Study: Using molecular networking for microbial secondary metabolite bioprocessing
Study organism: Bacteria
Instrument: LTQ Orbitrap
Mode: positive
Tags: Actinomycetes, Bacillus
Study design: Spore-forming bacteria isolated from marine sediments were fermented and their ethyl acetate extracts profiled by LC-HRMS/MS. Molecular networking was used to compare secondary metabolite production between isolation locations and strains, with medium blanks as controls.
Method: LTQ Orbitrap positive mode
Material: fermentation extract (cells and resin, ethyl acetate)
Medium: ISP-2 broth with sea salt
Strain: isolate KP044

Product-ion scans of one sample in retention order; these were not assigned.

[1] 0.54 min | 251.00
<mz>98.984 174.992</mz>
<RelativeIntensity>71 100</RelativeIntensity>

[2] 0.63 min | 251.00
<mz>98.984 174.992</mz>
<RelativeIntensity>77 100</RelativeIntensity>

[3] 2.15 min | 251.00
<mz>98.984 174.992 204.263</mz>
<RelativeIntensity>74 100 15</RelativeIntensity>

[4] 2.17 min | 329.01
<mz>98.984 174.992 176.989 251.000 252.003 252.997 273.818</mz>
<RelativeIntensity>13 34 17 54 7 100 9</RelativeIntensity>

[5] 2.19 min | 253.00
<mz>98.984 174.992 175.995 176.989 199.169</mz>
<RelativeIntensity>100 57 4 57 5</RelativeIntensity>

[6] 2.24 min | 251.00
<mz>98.984 174.992</mz>
<RelativeIntensity>67 100</RelativeIntensity>

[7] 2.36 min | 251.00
<mz>98.984 174.992 204.263</mz>
<RelativeIntensity>76 100 15</RelativeIntensity>

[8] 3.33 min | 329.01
<mz>98.984 174.992 176.989 251.000 252.004 252.997 273.818</mz>
<RelativeIntensity>14 35 15 53 6 100 8</RelativeIntensity>

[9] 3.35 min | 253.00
<mz>98.984 174.992 175.996 176.989 204.183</mz>
<RelativeIntensity>100 66 6 70 4</RelativeIntensity>

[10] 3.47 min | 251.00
<mz>98.984 174.992</mz>
<RelativeIntensity>79 100</RelativeIntensity>

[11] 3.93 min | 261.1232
<mz>136.076 147.044 155.082 197.129 233.128</mz>
<RelativeIntensity>100 15 18 8 90</RelativeIntensity>

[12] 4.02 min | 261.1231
<mz>136.076 147.044 155.081 197.128 216.102 233.128 244.096</mz>
<RelativeIntensity>100 18 18 7 5 93 4</RelativeIntensity>

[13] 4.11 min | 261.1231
<mz>136.076 147.044 155.082 197.128 216.102 233.128 244.097</mz>
<RelativeIntensity>100 17 18 6 4 89 4</RelativeIntensity>

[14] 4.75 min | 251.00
<mz>98.984 174.992</mz>
<RelativeIntensity>76 100</RelativeIntensity>

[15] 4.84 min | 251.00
<mz>98.984 174.992</mz>
<RelativeIntensity>71 100</RelativeIntensity>

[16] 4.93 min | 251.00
<mz>98.984 174.992 204.180</mz>
<RelativeIntensity>68 100 4</RelativeIntensity>

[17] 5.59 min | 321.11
<mz>136.039 164.034 204.180 219.076 247.071 273.818 293.113</mz>
<RelativeIntensity>21 34 4 41 33 25 100</RelativeIntensity>

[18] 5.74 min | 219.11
<mz>120.081 174.091 191.118</mz>
<RelativeIntensity>61 12 100</RelativeIntensity>

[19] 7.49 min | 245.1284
<mz>70.065 120.081 131.049 200.107 217.133 218.137</mz>
<RelativeIntensity>5 72 4 4 100 4</RelativeIntensity>

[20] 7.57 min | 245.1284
<mz>70.065 120.081 131.049 200.107 217.133</mz>
<RelativeIntensity>5 72 5 5 100</RelativeIntensity>

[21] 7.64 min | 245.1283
<mz>70.065 120.081 131.049 200.107 217.133</mz>
<RelativeIntensity>4 70 4 4 100</RelativeIntensity>

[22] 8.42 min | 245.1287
<mz>120.081 131.049 189.112 200.107 209.117 217.097 217.133 218.137</mz>
<RelativeIntensity>69 4 4 4 5 4 100 12</RelativeIntensity>

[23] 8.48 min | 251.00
<mz>98.984 174.992</mz>
<RelativeIntensity>81 100</RelativeIntensity>

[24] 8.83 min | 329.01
<mz>98.984 174.992 176.989 251.000 252.003 252.997 273.818</mz>
<RelativeIntensity>14 34 16 51 7 100 9</RelativeIntensity>

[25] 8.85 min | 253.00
<mz>98.984 106.090 174.992 176.989 199.193 204.181</mz>
<RelativeIntensity>100 5 69 70 7 7</RelativeIntensity>

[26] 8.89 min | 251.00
<mz>98.984 174.992</mz>
<RelativeIntensity>73 100</RelativeIntensity>

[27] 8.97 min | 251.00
<mz>98.984 174.992</mz>
<RelativeIntensity>83 100</RelativeIntensity>

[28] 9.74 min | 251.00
<mz>98.984 174.992 204.182</mz>
<RelativeIntensity>74 100 4</RelativeIntensity>

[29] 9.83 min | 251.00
<mz>98.984 174.992 199.191</mz>
<RelativeIntensity>78 100 4</RelativeIntensity>

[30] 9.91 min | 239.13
<mz>137.060 175.112 199.186 203.107 204.182 221.117 239.128</mz>
<RelativeIntensity>6 13 3 11 3 70 100</RelativeIntensity>

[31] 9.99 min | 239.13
<mz>95.086 137.060 175.112 203.106 221.117 239.127</mz>
<RelativeIntensity>3 6 16 11 70 100</RelativeIntensity>

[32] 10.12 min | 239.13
<mz>95.085 137.060 175.111 203.106 221.117 239.127</mz>
<RelativeIntensity>3 5 14 9 71 100</RelativeIntensity>

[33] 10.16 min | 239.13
<mz>137.060 175.112 203.107 221.117 239.128</mz>
<RelativeIntensity>5 14 10 68 100</RelativeIntensity>

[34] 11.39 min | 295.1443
<mz>120.081 204.263 207.139 251.127 259.133 267.149 268.152 273.818 277.143 277.238</mz>
<RelativeIntensity>44 23 8 6 12 100 11 29 74 8</RelativeIntensity>

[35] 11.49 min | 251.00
<mz>98.984 174.992</mz>
<RelativeIntensity>71 100</RelativeIntensity>

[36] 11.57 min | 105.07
<mz>51.116 64.184 64.555 68.455 75.250 89.510 91.230 95.975 102.657 105.070</mz>
<RelativeIntensity>7 7 8 11 7 11 7 7 7 100</RelativeIntensity>

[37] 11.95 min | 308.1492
<mz>105.034 178.086 188.071 206.081 224.092 262.144 263.147 290.138</mz>
<RelativeIntensity>5 36 52 100 31 33 5 59</RelativeIntensity>

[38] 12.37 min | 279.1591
<mz>149.023 261.148 262.152</mz>
<RelativeIntensity>23 100 14</RelativeIntensity>

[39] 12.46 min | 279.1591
<mz>149.023 167.034 204.263 205.086 222.969 261.148 262.152 273.818</mz>
<RelativeIntensity>100 6 7 9 6 62 8 10</RelativeIntensity>

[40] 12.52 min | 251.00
<mz>98.984 174.992 204.180</mz>
<RelativeIntensity>72 100 4</RelativeIntensity>

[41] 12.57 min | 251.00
<mz>98.984 174.992</mz>
<RelativeIntensity>75 100</RelativeIntensity>

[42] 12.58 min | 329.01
<mz>98.984 174.992 176.989 204.263 251.000 252.003 252.997 273.818</mz>
<RelativeIntensity>16 36 17 8 56 8 100 10</RelativeIntensity>

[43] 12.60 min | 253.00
<mz>98.984 174.992 175.995 176.989 199.200 204.179</mz>
<RelativeIntensity>100 67 6 61 7 8</RelativeIntensity>

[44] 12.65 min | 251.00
<mz>98.984 174.992</mz>
<RelativeIntensity>71 100</RelativeIntensity>

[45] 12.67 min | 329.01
<mz>98.984 174.992 176.989 251.000 252.003 252.997 273.818</mz>
<RelativeIntensity>15 34 16 53 7 100 11</RelativeIntensity>

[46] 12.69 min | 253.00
<mz>98.984 110.894 174.992 176.989 204.179 240.015</mz>
<RelativeIntensity>100 4 56 57 7 5</RelativeIntensity>

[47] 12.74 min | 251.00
<mz>98.984 174.992 204.182</mz>
<RelativeIntensity>68 100 4</RelativeIntensity>

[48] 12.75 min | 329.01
<mz>98.984 174.992 176.989 251.000 252.003 252.997 273.818</mz>
<RelativeIntensity>13 31 16 52 7 100 10</RelativeIntensity>

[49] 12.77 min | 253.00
<mz>98.984 132.130 132.938 174.992 175.995 176.989 183.074 189.059 190.246 204.180</mz>
<RelativeIntensity>100 5 5 69 6 71 5 5 5 6</RelativeIntensity>

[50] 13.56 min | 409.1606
<mz>209.092 237.087 265.082 266.086 273.818</mz>
<RelativeIntensity>4 29 100 4 14</RelativeIntensity>

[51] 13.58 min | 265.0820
<mz>209.092 237.087</mz>
<RelativeIntensity>8 100</RelativeIntensity>

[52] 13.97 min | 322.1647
<mz>105.034 178.086 188.071 206.081 224.092 273.818 304.154</mz>
<RelativeIntensity>4 45 38 100 35 5 55</RelativeIntensity>

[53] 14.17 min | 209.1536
<mz>93.070 107.086 139.075 147.117 149.132 153.091 163.148 173.132 191.143</mz>
<RelativeIntensity>4 6 5 5 53 9 46 11 100</RelativeIntensity>

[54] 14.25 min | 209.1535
<mz>93.070 107.086 139.076 147.117 149.132 153.091 163.148 173.133 191.143 209.154</mz>
<RelativeIntensity>5 6 6 5 53 9 48 12 100 7</RelativeIntensity>

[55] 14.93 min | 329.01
<mz>98.984 174.992 176.989 251.000 252.003 252.997 273.818</mz>
<RelativeIntensity>12 32 17 53 6 100 11</RelativeIntensity>

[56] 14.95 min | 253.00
<mz>79.093 82.893 98.984 109.921 122.064 174.992 176.989 204.147 204.238 215.078</mz>
<RelativeIntensity>5 4 100 5 4 69 64 5 5 5</RelativeIntensity>

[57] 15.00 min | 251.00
<mz>98.984 174.992</mz>
<RelativeIntensity>77 100</RelativeIntensity>

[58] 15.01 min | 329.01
<mz>98.984 174.992 176.989 251.000 252.003 252.997 273.818</mz>
<RelativeIntensity>15 35 18 55 7 100 12</RelativeIntensity>

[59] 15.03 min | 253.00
<mz>78.945 98.984 166.821 174.992 176.989 199.189 204.186 237.233 246.850 246.938</mz>
<RelativeIntensity>5 100 5 76 63 6 10 5 5 5</RelativeIntensity>

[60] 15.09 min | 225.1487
<mz>179.143 189.127 196.133 207.137 207.158</mz>
<RelativeIntensity>6 10 8 100 13</RelativeIntensity>

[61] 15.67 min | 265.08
<mz>164.034 209.092 221.055 237.087</mz>
<RelativeIntensity>5 13 4 100</RelativeIntensity>

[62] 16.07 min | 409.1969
<mz>136.039 209.092 237.087 391.186 391.237</mz>
<RelativeIntensity>5 23 100 54 4</RelativeIntensity>

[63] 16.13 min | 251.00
<mz>98.984 174.992 199.210</mz>
<RelativeIntensity>75 100 4</RelativeIntensity>

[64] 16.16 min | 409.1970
<mz>209.092 237.087 273.818 391.186 391.237</mz>
<RelativeIntensity>23 100 5 51 7</RelativeIntensity>

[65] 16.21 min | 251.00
<mz>98.984 174.992</mz>
<RelativeIntensity>70 100</RelativeIntensity>

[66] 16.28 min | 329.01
<mz>98.984 174.992 176.989 251.000 252.003 252.997 266.248 273.818</mz>
<RelativeIntensity>10 36 15 57 8 100 4 13</RelativeIntensity>

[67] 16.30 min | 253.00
<mz>84.117 89.064 98.984 149.001 174.992 176.989 199.198 202.016 204.180 228.240</mz>
<RelativeIntensity>5 5 100 5 68 65 6 5 8 5</RelativeIntensity>

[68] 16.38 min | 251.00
<mz>98.984 174.992 199.201</mz>
<RelativeIntensity>73 100 4</RelativeIntensity>

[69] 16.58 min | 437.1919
<mz>209.092 237.087 265.082 419.181</mz>
<RelativeIntensity>6 34 97 100</RelativeIntensity>

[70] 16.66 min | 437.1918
<mz>209.092 237.087 265.081 419.180</mz>
<RelativeIntensity>7 39 100 92</RelativeIntensity>

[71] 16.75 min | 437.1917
<mz>164.034 209.092 237.087 265.081 419.180</mz>
<RelativeIntensity>4 9 46 100 88</RelativeIntensity>

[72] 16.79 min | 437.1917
<mz>164.034 209.092 237.087 265.081 266.085 419.180 420.184</mz>
<RelativeIntensity>4 9 45 100 7 87 11</RelativeIntensity>

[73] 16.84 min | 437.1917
<mz>164.034 209.092 237.087 265.081 266.085 419.180 420.184</mz>
<RelativeIntensity>4 9 46 100 7 89 13</RelativeIntensity>

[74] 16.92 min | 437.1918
<mz>209.092 237.087 265.082 283.092 419.181</mz>
<RelativeIntensity>7 40 100 4 94</RelativeIntensity>

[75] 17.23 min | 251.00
<mz>98.984 174.992</mz>
<RelativeIntensity>74 100</RelativeIntensity>

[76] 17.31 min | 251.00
<mz>98.984 174.992</mz>
<RelativeIntensity>67 100</RelativeIntensity>

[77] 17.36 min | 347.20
<mz>120.045 130.065 175.087 203.082 221.092</mz>
<RelativeIntensity>9 5 89 10 100</RelativeIntensity>

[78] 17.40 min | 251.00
<mz>98.984 174.992 204.181</mz>
<RelativeIntensity>75 100 5</RelativeIntensity>

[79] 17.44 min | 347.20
<mz>120.044 175.086 203.081 221.092 273.818</mz>
<RelativeIntensity>8 93 10 100 22</RelativeIntensity>

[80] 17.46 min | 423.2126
<mz>209.092 237.087 273.818 405.202</mz>
<RelativeIntensity>24 100 6 49</RelativeIntensity>

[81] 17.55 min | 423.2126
<mz>136.039 209.092 237.087 273.818 405.202</mz>
<RelativeIntensity>5 25 100 5 54</RelativeIntensity>

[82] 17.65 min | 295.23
<mz>179.143 241.195 259.206 273.818 277.216</mz>
<RelativeIntensity>7 6 16 12 100</RelativeIntensity>

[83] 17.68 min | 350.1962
<mz>105.034 178.086 188.070 206.081 224.091 332.185</mz>
<RelativeIntensity>7 51 43 100 54 56</RelativeIntensity>

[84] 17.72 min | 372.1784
<mz>328.152 354.167 355.170</mz>
<RelativeIntensity>17 100 15</RelativeIntensity>

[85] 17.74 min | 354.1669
<mz>204.180 228.063 252.096 271.823 272.107 272.198 272.294 273.817 284.078 329.269</mz>
<RelativeIntensity>10 100 11 8 11 10 8 13 9 11</RelativeIntensity>

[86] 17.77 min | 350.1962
<mz>105.034 178.086 188.071 206.081 224.092 332.185</mz>
<RelativeIntensity>9 55 47 100 57 57</RelativeIntensity>

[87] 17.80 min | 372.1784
<mz>328.151 354.167 355.170</mz>
<RelativeIntensity>18 100 13</RelativeIntensity>

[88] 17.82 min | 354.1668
<mz>89.981 199.192 210.052 228.063 252.101 264.104 265.203 273.818 284.079 329.276</mz>
<RelativeIntensity>6 7 6 100 8 9 6 62 13 8</RelativeIntensity>

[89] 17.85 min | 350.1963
<mz>105.034 178.086 188.070 206.081 224.091 332.185</mz>
<RelativeIntensity>8 55 43 100 55 56</RelativeIntensity>

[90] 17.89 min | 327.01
<mz>98.984 174.992 251.000</mz>
<RelativeIntensity>10 35 100</RelativeIntensity>

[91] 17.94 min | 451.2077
<mz>164.034 209.092 237.087 265.082 433.196</mz>
<RelativeIntensity>4 8 42 100 90</RelativeIntensity>

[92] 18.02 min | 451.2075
<mz>164.034 209.092 237.087 265.082 266.085 433.197 434.200</mz>
<RelativeIntensity>5 11 51 100 7 84 12</RelativeIntensity>

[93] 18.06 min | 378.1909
<mz>105.033 178.086 206.081 224.091 360.180</mz>
<RelativeIntensity>4 40 100 6 41</RelativeIntensity>

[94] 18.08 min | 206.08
<mz>105.033 160.076 178.086</mz>
<RelativeIntensity>26 40 100</RelativeIntensity>

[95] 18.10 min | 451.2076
<mz>164.034 209.092 237.087 265.082 433.197</mz>
<RelativeIntensity>5 10 47 100 88</RelativeIntensity>

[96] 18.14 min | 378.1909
<mz>178.086 206.081 224.092 360.180</mz>
<RelativeIntensity>36 100 5 40</RelativeIntensity>

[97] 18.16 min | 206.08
<mz>105.034 160.076 178.086</mz>
<RelativeIntensity>23 36 100</RelativeIntensity>

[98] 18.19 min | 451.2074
<mz>164.034 209.092 237.087 265.082 266.085 283.093 433.197 434.200</mz>
<RelativeIntensity>5 10 46 100 6 4 88 11</RelativeIntensity>

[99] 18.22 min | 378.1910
<mz>178.086 206.081 224.092 273.818 360.180</mz>
<RelativeIntensity>34 100 5 14 36</RelativeIntensity>

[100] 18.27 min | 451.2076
<mz>164.035 209.092 237.087 265.082 433.197 434.200</mz>
<RelativeIntensity>4 9 43 100 88 6</RelativeIntensity>
